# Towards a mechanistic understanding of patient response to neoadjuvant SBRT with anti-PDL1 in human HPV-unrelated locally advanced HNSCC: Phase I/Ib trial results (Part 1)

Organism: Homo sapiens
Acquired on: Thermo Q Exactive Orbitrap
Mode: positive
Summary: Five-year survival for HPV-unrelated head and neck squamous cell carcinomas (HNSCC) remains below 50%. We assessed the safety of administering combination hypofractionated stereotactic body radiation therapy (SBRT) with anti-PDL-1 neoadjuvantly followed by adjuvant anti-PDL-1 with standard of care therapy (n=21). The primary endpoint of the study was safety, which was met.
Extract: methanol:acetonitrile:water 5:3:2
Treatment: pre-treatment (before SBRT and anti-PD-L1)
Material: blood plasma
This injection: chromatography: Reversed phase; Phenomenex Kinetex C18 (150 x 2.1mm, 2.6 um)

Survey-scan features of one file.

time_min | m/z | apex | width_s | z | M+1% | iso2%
0.05 | 225.185 | 2.0e4 | 4 | - | - | -
0.06 | 69.071 | 2.0e4 | 7 | - | - | -
0.07 | 163.075 | 2.1e4 | 2 | - | - | -
0.09 | 129.074 | 2.6e4 | 29 | - | - | -
0.09 | 269.107 | 2.4e4 | 4 | - | - | -
0.09 | 359.028 | 2.2e4 | 5 | - | - | -
0.09 | 164.920 | 2.1e4 | 7 | - | - | -
0.09 | 436.166 | 2.0e4 | 3 | - | - | -
0.10 | 130.159 | 2.8e4 | 6 | - | - | -
0.10 | 183.065 | 2.6e4 | 7 | - | - | -
0.10 | 242.982 | 2.3e4 | 5 | - | - | -
0.10 | 90.508 | 2.2e4 | 3 | - | - | -
0.10 | 125.024 | 2.0e4 | 3 | - | - | -
0.10 | 95.061 | 1.9e4 | 5 | - | - | -
0.11 | 133.101 | 2.7e4 | 9 | - | - | -
0.11 | 192.050 | 2.3e4 | 11 | - | - | -
0.11 | 146.060 | 2.3e4 | 2 | - | - | -
0.13 | 129.102 | 2.3e4 | 4 | - | - | -
0.13 | 200.201 | 2.0e4 | 2 | - | - | -
0.14 | 115.070 | 2.4e4 | 9 | - | - | -
0.14 | 179.092 | 2.2e4 | 5 | - | - | -
0.15 | 201.148 | 2.7e4 | 5 | - | - | -
0.15 | 174.957 | 2.7e4 | 9 | - | - | -
0.15 | 129.979 | 2.5e4 | 10 | - | - | -
0.15 | 152.082 | 2.4e4 | 6 | - | - | -
0.15 | 174.128 | 2.3e4 | 10 | - | - | -
0.15 | 133.050 | 2.2e4 | 4 | - | - | -
0.15 | 447.099 | 2.2e4 | 8 | - | - | -
0.15 | 141.102 | 2.2e4 | 2 | - | - | -
0.15 | 151.087 | 2.4e4 | 5 | - | - | -
0.16 | 359.028 | 3.2e4 | 22 | - | - | -
0.16 | 117.960 | 2.7e4 | 5 | - | - | -
0.16 | 201.076 | 2.7e4 | 13 | - | - | -
0.16 | 188.092 | 2.3e4 | 9 | - | - | -
0.16 | 762.178 | 2.2e4 | 3 | - | - | -
0.16 | 165.127 | 2.2e4 | 3 | - | - | -
0.16 | 595.135 | 2.1e4 | 2 | - | - | -
0.16 | 212.092 | 2.1e4 | 5 | - | - | -
0.16 | 223.096 | 1.9e4 | 2 | - | - | -
0.17 | 129.055 | 1.4e5 | 9 | - | - | -
0.17 | 331.284 | 2.8e4 | 19 | - | - | -
0.17 | 118.065 | 2.5e4 | 4 | - | - | -
0.17 | 181.988 | 2.4e4 | 6 | - | - | -
0.17 | 116.043 | 2.0e4 | 8 | - | - | -
0.19 | 146.030 | 2.5e4 | 3 | - | - | -
0.19 | 730.244 | 2.5e4 | 3 | - | - | -
0.19 | 133.050 | 2.4e4 | 16 | - | - | -
0.20 | 288.004 | 2.5e4 | 8 | - | - | -
0.20 | 305.179 | 2.5e4 | 4 | - | - | -
0.20 | 169.046 | 2.0e4 | 4 | - | - | -
0.22 | 121.040 | 2.6e4 | 9 | - | - | -
0.22 | 134.060 | 2.0e4 | 3 | - | - | -
0.24 | 158.986 | 2.0e4 | 4 | - | - | -
0.25 | 266.139 | 2.0e4 | 6 | - | - | -
0.26 | 137.132 | 2.2e4 | 2 | - | - | -
0.27 | 215.164 | 2.0e4 | 4 | - | - | -
0.27 | 213.983 | 2.5e4 | 8 | - | - | -
0.28 | 111.541 | 2.5e4 | 6 | - | - | -
0.28 | 115.070 | 2.2e4 | 7 | - | - | -
0.28 | 151.087 | 2.1e4 | 5 | - | - | -
0.29 | 129.055 | 1.3e5 | 6 | - | - | -
0.29 | 269.107 | 1.9e4 | 4 | - | - | -
0.29 | 200.092 | 2.9e4 | 27 | - | - | -
0.29 | 447.099 | 2.7e4 | 4 | - | - | -
0.29 | 100.012 | 2.4e4 | 7 | - | - | -
0.29 | 224.128 | 2.4e4 | 5 | - | - | -
0.29 | 156.984 | 2.3e4 | 4 | - | - | -
0.29 | 130.017 | 2.2e4 | 7 | - | - | -
0.29 | 155.994 | 2.1e4 | 4 | - | - | -
0.31 | 174.957 | 2.3e4 | 4 | - | - | -
0.31 | 242.982 | 2.3e4 | 7 | - | - | -
0.31 | 284.266 | 2.1e4 | 5 | - | - | -
0.31 | 94.547 | 2.6e4 | 2 | - | - | -
0.32 | 104.031 | 2.7e4 | 4 | - | - | -
0.33 | 595.135 | 3.0e4 | 14 | - | - | -
0.33 | 202.107 | 2.8e4 | 4 | - | - | -
0.33 | 145.040 | 2.4e4 | 21 | - | - | -
0.33 | 134.045 | 2.2e4 | 3 | - | - | -
0.33 | 185.092 | 2.2e4 | 6 | - | - | -
0.33 | 288.004 | 2.1e4 | 4 | - | - | -
0.35 | 221.117 | 3.4e4 | 19 | - | - | -
0.35 | 163.112 | 2.6e4 | 19 | - | - | -
0.35 | 521.137 | 2.5e4 | 3 | - | - | -
0.35 | 200.201 | 2.4e4 | 13 | - | - | -
0.35 | 188.092 | 2.3e4 | 11 | - | - | -
0.35 | 215.164 | 2.2e4 | 6 | - | - | -
0.35 | 208.097 | 2.1e4 | 4 | - | - | -
0.35 | 76.076 | 2.1e4 | 3 | - | - | -
0.35 | 152.082 | 2.0e4 | 10 | - | - | -
0.35 | 201.148 | 3.3e4 | 18 | - | - | -
0.35 | 227.022 | 3.3e4 | 21 | - | - | -
0.35 | 201.076 | 2.9e4 | 13 | - | - | -
0.35 | 159.102 | 2.9e4 | 24 | - | - | -
0.35 | 447.099 | 2.8e4 | 10 | - | - | -
0.35 | 658.224 | 2.7e4 | 12 | - | - | -
0.35 | 168.055 | 2.7e4 | 6 | - | - | -
0.35 | 106.050 | 2.7e4 | 16 | - | - | -
0.35 | 762.178 | 2.6e4 | 12 | - | - | -
0.35 | 197.117 | 2.6e4 | 7 | - | - | -
0.35 | 174.128 | 2.6e4 | 7 | - | - | -
